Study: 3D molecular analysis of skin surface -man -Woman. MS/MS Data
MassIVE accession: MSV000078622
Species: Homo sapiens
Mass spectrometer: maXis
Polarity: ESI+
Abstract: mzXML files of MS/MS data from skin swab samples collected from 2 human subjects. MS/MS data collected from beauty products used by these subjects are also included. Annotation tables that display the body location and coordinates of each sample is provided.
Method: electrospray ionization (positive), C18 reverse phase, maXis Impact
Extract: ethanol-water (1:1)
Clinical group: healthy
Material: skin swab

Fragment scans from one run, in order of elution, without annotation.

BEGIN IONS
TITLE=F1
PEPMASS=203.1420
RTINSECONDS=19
78.0246 72
113.0215 72
118.9460 100
120.0270 95
128.9501 67
157.0448 67
159.0736 80
163.9946 72
177.0339 92
185.0290 67
END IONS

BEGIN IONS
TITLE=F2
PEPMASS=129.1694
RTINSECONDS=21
98.9802 62
100.9916 67
102.0080 62
110.0106 86
110.9752 93
111.1026 78
112.1432 64
114.0093 86
119.0176 100
127.0748 91
END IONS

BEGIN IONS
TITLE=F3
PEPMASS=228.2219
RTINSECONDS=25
102.9364 54
141.9750 58
148.0995 52
151.0342 48
166.0888 52
176.1442 54
186.9561 62
186.9935 100
191.1247 54
191.1467 52
END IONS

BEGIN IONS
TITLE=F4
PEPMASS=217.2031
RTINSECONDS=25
107.9645 75
140.9148 100
155.0835 53
159.0207 88
159.9505 67
160.9990 98
170.0838 73
215.0872 90
215.1135 75
END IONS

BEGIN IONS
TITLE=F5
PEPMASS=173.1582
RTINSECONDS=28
109.0629 83
112.1115 70
125.0239 85
128.9838 73
130.9645 92
132.0045 70
133.0123 100
134.9998 75
140.1034 77
156.9673 70
END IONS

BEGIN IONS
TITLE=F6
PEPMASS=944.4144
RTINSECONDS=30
229.1200 90
440.0703 63
588.7008 69
627.8620 57
654.8499 63
719.8414 100
748.8655 100
807.1810 67
815.8534 88
851.3607 88
END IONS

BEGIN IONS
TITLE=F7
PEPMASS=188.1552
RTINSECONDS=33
112.9725 65
116.8672 65
118.0631 74
131.9654 71
142.9936 76
146.0593 100
147.0622 69
150.8261 76
159.1107 67
167.0404 69
END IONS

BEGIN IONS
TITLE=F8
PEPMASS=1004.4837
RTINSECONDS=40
558.0353 23
653.3904 29
744.7938 22
791.2911 27
819.5360 25
838.9830 24
889.1202 27
943.9990 100
944.9966 45
958.9805 21
END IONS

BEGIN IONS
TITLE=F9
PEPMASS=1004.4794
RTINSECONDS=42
713.1689 32
713.2805 29
776.9551 37
834.7638 33
838.3895 29
860.4257 36
899.3247 28
943.9882 100
944.1331 32
946.0294 30
END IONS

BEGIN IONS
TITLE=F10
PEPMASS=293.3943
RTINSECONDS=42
98.9722 13
156.9997 18
159.1185 14
160.1315 100
220.9659 13
232.9553 12
233.0556 14
235.0494 14
250.9814 12
273.2335 21
END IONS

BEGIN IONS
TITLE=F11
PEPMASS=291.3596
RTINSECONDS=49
115.9567 41
130.0045 31
140.1080 85
144.1042 37
160.1335 67
181.0547 41
221.0213 34
245.9559 33
252.9734 28
273.2112 100
END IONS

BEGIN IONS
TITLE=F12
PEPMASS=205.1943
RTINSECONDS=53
113.0122 38
115.0553 42
118.9473 30
144.0800 30
146.0595 57
146.9337 33
156.0603 32
159.0925 34
188.0690 100
190.0823 34
END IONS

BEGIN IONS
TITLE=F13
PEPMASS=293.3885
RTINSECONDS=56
142.1210 34
149.0249 38
160.1344 100
205.0961 34
220.9645 28
222.1076 37
237.0043 29
237.1023 32
261.7151 44
273.2184 47
END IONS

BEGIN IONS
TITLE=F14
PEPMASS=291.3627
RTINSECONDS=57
98.9776 49
105.0378 45
140.1043 49
158.1202 40
160.1319 100
160.9955 38
162.1387 53
182.1054 55
209.9432 43
274.2155 45
END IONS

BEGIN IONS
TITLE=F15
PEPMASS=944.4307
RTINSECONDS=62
173.0512 56
363.4194 100
468.8971 66
666.3231 71
709.8954 63
725.1601 75
744.9362 49
818.3868 69
882.9141 59
942.0196 56
END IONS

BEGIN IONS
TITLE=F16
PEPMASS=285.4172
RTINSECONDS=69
131.0020 93
137.1345 91
171.1352 64
189.1014 100
244.9328 79
265.2518 73
270.1481 73
271.2383 62
283.2340 82
283.2708 64
END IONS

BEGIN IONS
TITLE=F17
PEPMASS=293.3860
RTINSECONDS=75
110.8801 51
124.0488 55
141.1151 51
160.1311 100
161.1362 69
234.1790 69
242.0728 55
251.1370 60
273.2107 61
291.0839 90
END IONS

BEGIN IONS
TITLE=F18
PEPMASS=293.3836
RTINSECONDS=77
95.9123 22
123.0427 44
160.1311 100
179.1028 17
200.9685 21
246.9361 18
248.9727 19
268.0785 19
273.2121 20
274.2184 21
END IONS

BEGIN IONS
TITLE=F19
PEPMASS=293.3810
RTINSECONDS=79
114.0942 44
123.0471 54
139.0380 51
140.1125 46
142.1220 59
160.1343 100
161.1361 51
165.0549 68
273.2224 80
291.0840 76
END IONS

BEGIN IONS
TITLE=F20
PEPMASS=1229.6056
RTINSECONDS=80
205.0880 78
404.9065 68
479.1016 92
628.9392 82
744.1778 70
823.1823 96
881.9043 82
943.9915 68
980.8934 100
1068.1456 68
END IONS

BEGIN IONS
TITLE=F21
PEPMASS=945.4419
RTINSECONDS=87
365.1937 30
411.9440 90
481.9417 33
536.0149 100
625.0685 19
751.7482 22
764.6068 76
811.9810 73
839.9375 39
940.0132 52
END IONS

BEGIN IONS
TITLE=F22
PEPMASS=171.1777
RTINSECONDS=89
133.9571 64
137.0864 70
151.9670 82
152.1020 100
155.1105 75
157.0843 64
END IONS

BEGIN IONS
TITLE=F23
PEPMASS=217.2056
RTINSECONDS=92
101.9477 100
136.8487 81
140.9618 81
152.0576 85
158.1032 48
160.9606 65
171.9906 100
174.9861 77
189.1265 75
192.7916 62
END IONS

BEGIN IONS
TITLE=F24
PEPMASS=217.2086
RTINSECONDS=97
149.8186 58
159.0154 100
159.0982 54
174.9231 54
174.9889 56
177.1089 58
184.0146 74
184.1010 54
201.9883 55
215.0902 87
END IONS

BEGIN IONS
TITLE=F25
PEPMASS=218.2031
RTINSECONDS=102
130.9984 80
154.9966 55
158.9101 100
160.9660 73
176.9846 94
178.9275 94
183.1009 55
END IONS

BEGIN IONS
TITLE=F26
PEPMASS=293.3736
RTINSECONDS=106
105.0698 20
139.0393 18
147.0415 20
147.0656 19
160.1336 100
194.9539 20
219.1658 19
273.2177 29
291.0847 23
291.2253 30
END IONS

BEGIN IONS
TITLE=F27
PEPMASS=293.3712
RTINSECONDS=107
102.0874 47
103.0527 47
139.0445 47
142.1208 50
158.1124 51
159.1825 50
160.1341 100
236.0430 50
274.2247 47
291.0866 93
END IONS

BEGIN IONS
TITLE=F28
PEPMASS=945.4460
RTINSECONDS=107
132.9859 81
305.0043 79
440.9236 72
463.8856 70
490.5587 74
504.9548 83
616.3344 87
823.8414 100
858.9835 81
922.0383 72
END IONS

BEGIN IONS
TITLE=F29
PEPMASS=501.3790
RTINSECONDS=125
100.9881 94
153.0098 94
236.7560 94
295.0654 94
304.8799 91
308.9129 89
338.3543 96
375.9563 100
441.0424 96
492.8156 94
END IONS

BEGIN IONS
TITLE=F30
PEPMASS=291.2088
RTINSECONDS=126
130.0828 30
139.0424 29
140.0382 28
160.1336 100
161.1387 29
186.1003 26
248.1380 34
262.1562 32
273.2105 82
274.2267 27
END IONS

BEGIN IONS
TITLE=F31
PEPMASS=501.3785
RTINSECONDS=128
137.0618 85
155.9928 94
349.1045 98
362.2076 91
399.0882 100
400.0149 87
414.0932 87
414.8142 85
425.1183 85
496.1794 87
END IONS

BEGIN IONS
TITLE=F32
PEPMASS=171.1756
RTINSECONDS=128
110.9745 55
111.0824 98
125.0604 100
127.0397 63
151.0450 76
151.9389 74
151.9610 63
END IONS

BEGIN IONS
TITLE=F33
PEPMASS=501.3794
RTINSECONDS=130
139.0420 100
269.1259 72
303.1251 64
369.1096 67
383.2687 62
393.9928 90
410.1710 71
414.0488 68
435.4991 70
442.3021 71
END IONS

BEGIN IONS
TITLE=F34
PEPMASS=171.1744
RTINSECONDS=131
107.0884 80
109.0264 70
110.0113 68
111.0636 82
113.0201 67
130.0128 62
141.0553 71
153.0914 86
157.0334 64
169.0496 100
END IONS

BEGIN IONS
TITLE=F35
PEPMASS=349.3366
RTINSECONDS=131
104.0870 21
125.0627 40
153.0518 18
184.1570 20
185.0802 100
186.0845 22
218.1756 17
219.8865 21
259.0668 27
261.1205 18
END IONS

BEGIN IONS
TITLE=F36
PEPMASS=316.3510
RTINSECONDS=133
144.9647 83
150.8178 79
155.0351 79
185.0790 83
194.0531 83
198.8696 100
225.0535 91
227.8531 87
243.0933 81
253.1031 77
END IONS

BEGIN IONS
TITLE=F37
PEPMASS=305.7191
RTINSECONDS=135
101.0564 28
127.0039 31
137.0581 100
155.9159 26
186.0819 29
213.0888 36
260.0671 36
267.0499 49
290.0057 27
292.9748 27
END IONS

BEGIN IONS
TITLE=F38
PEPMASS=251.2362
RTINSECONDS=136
113.9657 100
146.9866 96
158.9569 87
177.0500 44
181.9766 87
193.9729 69
230.9756 42
231.8958 73
233.0851 51
249.2152 98
END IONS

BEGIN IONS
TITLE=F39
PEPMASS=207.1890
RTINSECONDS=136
95.0498 93
135.0521 76
139.9846 93
146.9697 73
149.1123 100
163.0443 56
167.9925 80
179.1558 15
190.9806 73
205.0139 83
END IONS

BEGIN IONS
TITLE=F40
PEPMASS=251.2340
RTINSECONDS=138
98.9930 68
132.0585 81
191.1073 86
213.0079 71
216.0271 75
223.0376 100
232.0749 76
233.0884 71
246.9278 73
251.2363 86
END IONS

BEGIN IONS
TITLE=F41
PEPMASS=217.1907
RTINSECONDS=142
128.9869 100
135.0548 73
138.9464 73
157.0864 86
159.9699 73
160.9706 63
164.0346 83
168.9563 73
198.9881 75
215.1284 75
END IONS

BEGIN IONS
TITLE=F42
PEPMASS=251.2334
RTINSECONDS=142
136.1532 35
140.1735 52
227.0618 29
229.0661 100
233.0737 32
233.2256 32
233.8824 16
234.1472 28
238.0730 45
249.0783 25
END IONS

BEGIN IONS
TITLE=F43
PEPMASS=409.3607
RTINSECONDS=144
139.0870 80
194.1174 80
264.8968 93
278.1538 84
308.1003 87
321.1620 76
394.1877 78
396.8826 87
407.1788 80
407.2358 100
END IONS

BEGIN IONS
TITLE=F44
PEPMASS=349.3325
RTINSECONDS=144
131.0042 65
151.0162 62
164.9429 100
242.0588 87
243.0008 81
245.0772 92
274.9223 79
293.0607 63
302.1465 94
331.2494 75
END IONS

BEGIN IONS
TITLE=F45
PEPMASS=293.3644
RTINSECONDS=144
98.0589 26
121.0746 23
140.1120 25
160.1313 100
167.0322 25
209.1200 23
241.0816 26
277.2201 26
291.0816 24
291.1766 37
END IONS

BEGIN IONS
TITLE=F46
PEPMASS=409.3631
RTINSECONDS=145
137.9067 84
246.0998 84
273.0941 100
288.0070 64
306.0324 84
323.2318 70
350.1099 82
353.3079 96
388.1309 80
407.3600 66
END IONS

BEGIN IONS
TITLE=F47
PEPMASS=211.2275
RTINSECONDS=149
97.9958 28
139.9848 48
140.1379 7
153.0598 38
163.9758 21
164.0395 30
195.1194 27
196.9581 20
209.0791 100
209.1775 8
END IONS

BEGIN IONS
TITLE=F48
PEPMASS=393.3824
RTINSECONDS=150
119.0729 63
304.0617 60
320.0321 60
333.1565 69
348.1207 66
349.0903 75
351.1529 86
351.3991 65
355.1089 65
378.1679 100
END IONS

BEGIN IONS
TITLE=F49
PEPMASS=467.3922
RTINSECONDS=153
179.0118 96
180.0435 92
280.9355 92
281.9970 88
282.9803 88
305.0440 84
339.1865 90
351.0182 84
404.0687 100
447.1530 94
END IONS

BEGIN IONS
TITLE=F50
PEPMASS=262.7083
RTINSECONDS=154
121.0634 38
131.0831 32
142.0142 32
159.1175 42
175.0805 39
242.0822 46
251.0806 35
252.0882 38
261.0755 41
261.1324 100
END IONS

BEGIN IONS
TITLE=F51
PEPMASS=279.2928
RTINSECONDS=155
131.0040 77
190.9366 66
195.1025 68
207.0903 91
236.9070 94
242.1916 68
259.1633 57
277.0970 79
277.1520 100
277.1705 74
END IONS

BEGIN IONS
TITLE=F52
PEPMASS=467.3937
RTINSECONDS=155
136.9014 64
163.0799 78
218.1024 100
248.1798 57
313.0863 55
374.9400 79
383.0903 83
389.3351 98
465.2447 88
465.2919 53
END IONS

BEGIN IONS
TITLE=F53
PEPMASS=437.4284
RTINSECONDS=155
131.0747 80
136.0112 85
140.0647 83
232.0837 81
317.0385 96
351.1306 85
367.1023 96
368.7320 83
394.0370 100
419.3460 94
END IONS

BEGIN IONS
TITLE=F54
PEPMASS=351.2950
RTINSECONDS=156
107.0494 58
160.9525 68
181.0491 100
237.2165 86
283.1514 68
287.0419 58
307.7158 71
313.0335 76
349.2502 78
349.2948 64
END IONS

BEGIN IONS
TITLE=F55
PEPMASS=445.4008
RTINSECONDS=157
89.8787 35
105.0760 42
159.1275 34
186.9978 34
217.1219 37
247.1356 38
248.9200 34
252.9039 35
265.1427 100
407.1828 34
END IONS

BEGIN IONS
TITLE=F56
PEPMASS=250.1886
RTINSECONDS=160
112.9948 56
115.9603 71
141.9621 68
158.9614 59
175.8868 85
190.1207 61
221.0299 82
235.0697 100
248.0353 56
248.1168 83
END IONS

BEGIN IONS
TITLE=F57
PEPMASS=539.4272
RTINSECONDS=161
118.0870 49
227.9314 47
368.9420 48
390.8637 54
425.1067 52
429.0007 51
430.7995 51
498.4932 100
500.0571 52
520.0717 48
END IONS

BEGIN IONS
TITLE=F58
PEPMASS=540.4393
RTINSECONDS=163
167.0731 98
321.1224 84
325.1319 97
336.4077 86
343.0962 84
433.1115 91
492.6587 100
494.5950 90
510.0056 97
527.1978 86
END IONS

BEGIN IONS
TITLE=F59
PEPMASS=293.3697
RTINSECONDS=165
123.1146 42
142.1233 44
160.1316 100
165.9561 48
208.9845 36
222.8710 51
235.0638 36
235.0882 48
247.0807 54
253.1508 42
END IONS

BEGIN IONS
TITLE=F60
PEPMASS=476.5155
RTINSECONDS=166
204.9256 24
223.0641 24
230.0753 28
342.7068 27
360.1512 28
387.2379 23
415.2812 24
456.1989 24
459.2800 100
460.2893 32
END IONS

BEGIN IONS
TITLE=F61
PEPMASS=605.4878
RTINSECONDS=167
104.0384 100
227.0610 90
250.0546 84
265.1069 81
271.0917 79
367.1364 81
389.0797 86
423.1971 79
517.1173 88
602.2029 88
END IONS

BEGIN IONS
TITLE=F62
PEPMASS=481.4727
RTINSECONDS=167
200.0922 82
225.0924 93
243.1121 100
264.1100 95
267.1480 85
319.1036 82
357.7610 84
382.1054 85
455.3280 80
462.3007 93
END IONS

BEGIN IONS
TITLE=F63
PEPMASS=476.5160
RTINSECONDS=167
114.1059 51
138.0632 56
199.0746 57
202.8770 50
267.1584 68
279.1381 66
337.1342 58
371.1348 58
420.1000 50
459.2806 100
END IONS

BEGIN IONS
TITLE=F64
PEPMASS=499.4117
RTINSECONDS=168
125.0584 71
171.0363 58
187.0795 65
255.1269 58
299.2888 74
313.1037 66
329.0649 65
339.1538 81
357.0386 58
496.2244 100
END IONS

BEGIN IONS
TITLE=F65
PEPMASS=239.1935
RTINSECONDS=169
119.1575 59
123.1168 63
126.9793 71
128.0578 100
129.0663 61
154.9312 61
157.1033 70
159.8109 63
187.1121 67
223.0759 61
END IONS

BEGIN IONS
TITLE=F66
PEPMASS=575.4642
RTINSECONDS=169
115.0878 70
207.0387 70
235.1003 69
291.0538 56
292.0867 61
299.1546 59
309.0224 64
399.1404 57
468.9685 100
573.8930 81
END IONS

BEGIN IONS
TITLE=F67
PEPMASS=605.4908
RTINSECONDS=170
101.0904 94
137.0572 90
230.1022 84
237.0047 82
329.1586 94
342.2276 98
351.1898 86
410.0382 90
435.0052 90
478.1434 100
END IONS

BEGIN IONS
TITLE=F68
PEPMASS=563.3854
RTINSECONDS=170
127.9789 59
207.0614 78
227.0518 67
289.9277 100
317.0841 79
323.1432 59
342.9531 90
350.1839 63
357.1173 65
373.1846 63
END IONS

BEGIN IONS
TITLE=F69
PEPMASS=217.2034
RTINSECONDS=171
115.8423 80
129.0751 98
141.0717 58
173.0786 100
174.0796 63
174.9932 60
186.0599 65
192.0788 73
201.0950 58
215.1470 73
END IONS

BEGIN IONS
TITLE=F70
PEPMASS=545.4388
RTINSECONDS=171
164.9755 84
205.1046 89
230.0083 84
261.0174 76
351.2005 84
413.2269 75
445.0889 85
454.0965 100
501.9889 87
513.1240 78
END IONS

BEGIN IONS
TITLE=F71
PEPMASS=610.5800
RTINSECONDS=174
128.1115 96
161.0656 100
275.0200 76
324.0804 92
362.7527 90
507.0882 76
516.6046 96
519.9431 78
535.1017 78
607.2546 76
END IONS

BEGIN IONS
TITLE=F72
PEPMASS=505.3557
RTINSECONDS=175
130.0420 97
137.0592 79
173.0741 79
213.1835 82
224.0748 90
331.0847 95
343.1292 72
408.9621 100
432.1081 74
502.1934 75
END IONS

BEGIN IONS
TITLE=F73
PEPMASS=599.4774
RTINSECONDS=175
167.0692 79
181.0644 71
220.0807 73
234.1213 100
247.0954 94
263.1237 75
298.0877 73
444.2240 83
536.1513 73
540.9953 71
END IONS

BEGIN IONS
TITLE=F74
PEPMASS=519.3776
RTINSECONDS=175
123.0413 84
188.0762 73
204.1309 73
219.1166 66
311.0956 77
349.0332 100
350.1493 71
352.1180 85
413.0889 66
502.1220 84
END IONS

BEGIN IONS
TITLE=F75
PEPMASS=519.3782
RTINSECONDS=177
160.0543 92
182.0670 74
183.9809 100
195.1544 72
219.1046 72
226.1285 71
267.1604 85
277.0990 75
341.2185 85
346.1023 71
END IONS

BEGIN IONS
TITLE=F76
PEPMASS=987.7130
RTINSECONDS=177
147.0004 11
333.9907 13
462.9191 13
505.1287 100
506.1287 23
507.1484 23
560.9653 12
569.2070 11
587.9468 18
814.1146 12
END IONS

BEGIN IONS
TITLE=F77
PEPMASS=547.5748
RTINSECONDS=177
96.0510 40
133.0842 39
166.9797 35
214.0621 38
341.0605 35
353.2311 35
405.3081 42
499.4988 35
517.0878 49
545.1948 100
END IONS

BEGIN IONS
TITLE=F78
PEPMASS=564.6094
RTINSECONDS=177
136.0755 46
177.1094 42
317.0192 50
327.1929 48
367.2034 46
459.8120 44
491.6012 42
539.1359 49
547.3302 100
548.3408 45
END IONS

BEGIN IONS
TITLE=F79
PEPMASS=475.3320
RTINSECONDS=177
106.9419 65
151.0397 70
181.0509 58
194.0718 74
279.1298 61
297.1469 100
306.0620 73
373.8293 73
443.1925 73
473.1810 59
END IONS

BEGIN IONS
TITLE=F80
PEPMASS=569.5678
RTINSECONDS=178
107.0508 100
150.0677 97
180.8819 68
361.2296 80
364.0601 88
369.0200 80
415.1124 73
478.0844 70
492.9513 77
521.0991 71
END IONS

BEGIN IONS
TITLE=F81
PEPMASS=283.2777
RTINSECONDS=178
135.0814 98
156.9429 87
193.0113 98
193.0860 69
194.0687 69
221.0613 82
221.1471 89
235.0898 69
247.1949 100
249.2451 90
END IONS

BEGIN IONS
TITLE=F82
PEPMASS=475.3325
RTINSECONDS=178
119.0135 72
173.0711 78
225.0881 67
233.0897 70
249.0723 81
313.0949 66
351.1581 72
369.0276 69
429.1753 100
473.2077 84
END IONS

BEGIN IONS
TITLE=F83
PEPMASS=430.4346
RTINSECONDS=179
159.0636 100
160.0664 63
181.0503 62
216.1227 77
217.1263 65
257.2557 62
261.8783 68
298.9839 83
410.1444 63
428.7503 72
END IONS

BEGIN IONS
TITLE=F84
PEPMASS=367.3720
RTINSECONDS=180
123.0431 91
147.1182 75
149.0990 70
173.1284 100
194.0325 75
308.0835 91
332.0907 80
350.0921 89
365.1638 100
365.1949 87
END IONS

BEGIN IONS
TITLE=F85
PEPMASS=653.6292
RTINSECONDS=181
145.0523 93
163.0710 100
209.8178 93
267.1576 64
321.1624 80
389.1905 64
454.4756 64
536.1259 80
546.1562 68
647.3375 98
END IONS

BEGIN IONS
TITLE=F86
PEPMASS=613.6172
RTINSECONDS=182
183.9287 92
207.0168 57
254.9562 66
271.0663 77
303.0154 100
366.8128 67
368.1670 72
389.0722 72
408.1111 62
564.2003 66
END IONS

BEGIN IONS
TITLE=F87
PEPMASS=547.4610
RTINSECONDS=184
111.0416 83
124.0490 85
227.1308 91
231.0640 100
255.0577 96
289.9183 98
303.1122 93
353.8578 85
412.1163 94
500.9870 91
END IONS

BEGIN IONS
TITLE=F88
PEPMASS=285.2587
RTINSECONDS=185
108.0347 100
137.0584 85
155.1081 88
174.1611 77
181.0500 98
191.1960 67
201.9183 80
221.1167 93
244.0320 90
283.1425 80
END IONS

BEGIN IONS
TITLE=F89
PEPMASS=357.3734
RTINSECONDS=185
100.0459 60
123.1245 54
159.0645 54
165.0177 56
176.9980 70
213.8166 58
222.0912 57
227.0648 61
243.0260 53
250.1537 100
END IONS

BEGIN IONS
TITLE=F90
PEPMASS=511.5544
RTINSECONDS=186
137.0630 11
147.0721 10
167.0714 11
181.0475 24
267.1556 100
268.1605 16
285.1375 12
451.0497 11
485.1743 11
509.7768 11
END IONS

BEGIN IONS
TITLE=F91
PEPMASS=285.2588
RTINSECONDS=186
90.0835 82
100.8654 87
169.1117 61
180.0765 66
194.0040 100
211.0959 73
233.0551 84
249.1434 71
267.1229 65
268.2656 73
END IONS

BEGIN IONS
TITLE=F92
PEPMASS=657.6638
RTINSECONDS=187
257.0761 75
261.8806 82
344.1026 78
363.9407 72
373.1233 90
421.1564 83
518.2389 72
550.0816 72
623.2089 100
654.0353 73
END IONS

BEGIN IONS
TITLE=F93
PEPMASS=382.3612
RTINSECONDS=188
159.1055 79
163.0626 83
168.8167 100
215.1507 92
321.1254 85
323.2326 96
325.2031 89
342.0508 89
365.1955 81
366.1223 87
END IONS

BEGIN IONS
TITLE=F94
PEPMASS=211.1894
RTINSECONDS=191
128.9860 45
145.0282 51
167.0689 44
172.9449 47
178.0399 59
181.0821 48
191.0310 48
195.1198 52
209.0458 48
209.0902 100
END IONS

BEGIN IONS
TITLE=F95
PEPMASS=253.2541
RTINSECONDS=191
143.0128 46
149.0647 68
207.1027 88
208.0865 100
209.0774 80
211.0963 63
219.0976 66
239.1426 66
246.0692 66
251.1083 69
END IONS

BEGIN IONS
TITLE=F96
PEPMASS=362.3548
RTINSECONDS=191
90.9981 62
161.0545 70
174.8235 77
211.0529 100
258.0728 65
304.0380 62
307.1581 93
309.1770 72
317.0850 64
344.1268 84
END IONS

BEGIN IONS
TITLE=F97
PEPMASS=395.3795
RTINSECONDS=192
151.0856 38
190.0891 40
196.0720 31
219.9617 31
227.0592 31
240.9710 31
313.1752 31
329.6690 42
381.0801 31
393.1857 100
END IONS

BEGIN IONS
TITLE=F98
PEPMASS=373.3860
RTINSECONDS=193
119.0858 20
133.0876 21
135.1160 15
144.0525 15
188.1056 26
193.1614 20
211.1696 100
212.1709 22
224.9387 14
315.1329 15
END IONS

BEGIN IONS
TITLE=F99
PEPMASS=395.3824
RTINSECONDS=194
106.0648 79
162.0842 100
279.2256 74
286.2953 83
296.1968 75
320.1082 74
337.1647 72
350.0364 81
377.1658 83
393.2327 74
END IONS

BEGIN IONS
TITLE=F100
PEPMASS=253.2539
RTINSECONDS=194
95.0783 71
109.0632 61
109.9564 70
131.0054 73
149.0966 69
183.8995 73
185.9803 54
193.1577 59
215.0964 100
251.1570 61
END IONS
